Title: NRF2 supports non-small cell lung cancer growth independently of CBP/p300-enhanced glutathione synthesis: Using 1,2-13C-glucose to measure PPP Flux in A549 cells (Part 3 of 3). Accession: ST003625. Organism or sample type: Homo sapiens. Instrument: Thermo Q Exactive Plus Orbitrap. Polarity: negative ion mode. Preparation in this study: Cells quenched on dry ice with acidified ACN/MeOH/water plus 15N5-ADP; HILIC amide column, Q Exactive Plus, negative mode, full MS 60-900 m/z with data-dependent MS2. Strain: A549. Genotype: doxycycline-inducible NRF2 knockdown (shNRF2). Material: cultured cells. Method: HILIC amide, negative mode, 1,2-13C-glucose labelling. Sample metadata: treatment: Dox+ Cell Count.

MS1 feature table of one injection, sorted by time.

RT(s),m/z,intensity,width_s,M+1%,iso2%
260,350.045,8.7e5,4,-,-
260,127.047,7.3e5,4,-,-
260,70.450,5.2e5,3,-,-
260,248.980,5.1e5,6,-,-
260,444.985,4.4e5,2,-,-
260,596.054,4.1e5,2,-,-
260,186.038,3.1e6,3,-,-
260,514.051,6.7e5,3,-,-
260,331.002,5.4e5,2,-,-
260,268.042,4.7e5,2,-,-
260,282.057,4.7e6,3,-,-
260,141.068,3.8e6,2,-,-
260,528.066,3.4e6,3,18,-
260,259.091,2.5e6,2,-,-
260,432.047,1.1e6,3,-,-
260,472.037,8.4e5,12,-,-
260,469.350,5.0e5,2,-,-
260,387.000,1.7e6,22,-,-
260,692.073,9.7e5,4,-,-
261,117.018,1.0e6,2,-,-
261,308.031,5.6e5,13,-,-
261,283.061,4.8e5,2,-,-
261,468.995,1.3e6,20,-,-
261,61.338,7.5e5,3,-,-
261,508.985,4.0e5,3,-,-
261,553.037,4.6e6,20,-,-
262,141.007,1.4e6,3,-,-
262,469.358,6.5e5,9,-,-
262,703.028,5.1e5,2,-,-
262,288.008,4.0e5,4,-,-
262,142.023,5.3e5,2,-,-
263,252.046,2.8e6,3,-,-
263,662.063,2.2e6,2,18,-
263,387.273,1.0e6,9,-,-
263,341.109,7.1e5,3,-,-
263,223.128,7.0e5,8,-,-
263,89.042,5.9e5,3,-,-
263,498.056,5.0e6,2,18,-
263,124.000,4.8e6,4,-,-
263,580.059,3.1e6,2,14,-
263,305.195,1.1e6,6,-,-
263,744.065,9.6e5,2,-,-
263,306.019,1.7e6,3,-,-
263,127.046,8.5e5,5,-,-
263,513.067,6.0e5,1,-,-
263,185.054,5.0e5,1,-,-
263,238.031,5.1e6,2,10,-
263,730.050,2.5e6,3,21,-
263,142.011,2.1e6,3,-,-
263,171.038,7.5e5,2,-,-
263,349.060,5.8e5,1,-,-
264,82.002,7.6e5,6,-,-
264,115.003,4.9e5,2,-,-
264,95.981,4.4e5,1,-,-
264,62.895,3.9e5,2,-,-
264,305.005,1.8e6,21,-,-
264,79.450,9.0e5,2,-,-
264,75.027,5.6e5,3,-,-
264,224.015,5.3e5,3,-,-
264,294.982,4.6e5,4,-,-
264,73.028,3.7e5,5,-,-
264,300.992,5.2e5,1,-,-
264,512.071,1.5e6,2,-,-
265,184.058,4.0e6,2,-,-
265,102.055,2.3e6,3,-,-
265,430.068,2.2e6,2,-,-
265,348.065,1.9e6,2,-,-
265,594.075,1.1e6,2,-,-
265,248.966,4.2e5,2,-,-
265,172.957,3.9e5,4,-,-
265,124.000,4.7e6,16,-,-
265,266.062,9.3e5,3,-,-
265,703.029,4.8e5,3,-,-
265,469.057,9.1e5,12,-,-
265,61.338,7.4e5,12,-,-
265,784.029,5.4e5,2,-,-
265,155.031,4.5e5,4,-,-
265,649.010,4.1e5,2,-,-
265,61.227,5.1e6,9,-,-
265,79.450,1.0e6,2,-,-
265,127.005,6.4e5,2,-,-
265,68.781,5.6e5,4,-,-
266,210.007,1.2e6,19,-,-
266,386.993,8.0e5,4,-,-
266,390.034,7.2e5,22,-,-
266,70.450,4.6e5,3,-,-
266,248.980,4.4e5,1,-,-
266,307.028,5.0e6,27,-,-
266,304.851,1.3e6,6,-,-
266,386.780,1.2e6,6,-,-
266,76.256,8.2e5,27,-,-
266,468.701,6.6e5,8,-,-
266,118.968,4.8e5,13,-,-
266,99.005,9.1e5,10,-,-
266,246.042,6.5e5,2,-,-
266,222.912,7.5e5,7,-,-
266,126.954,7.3e5,6,-,-
266,554.040,6.6e5,15,-,-
267,305.009,1.4e6,5,-,-
267,223.008,9.9e5,27,-,-
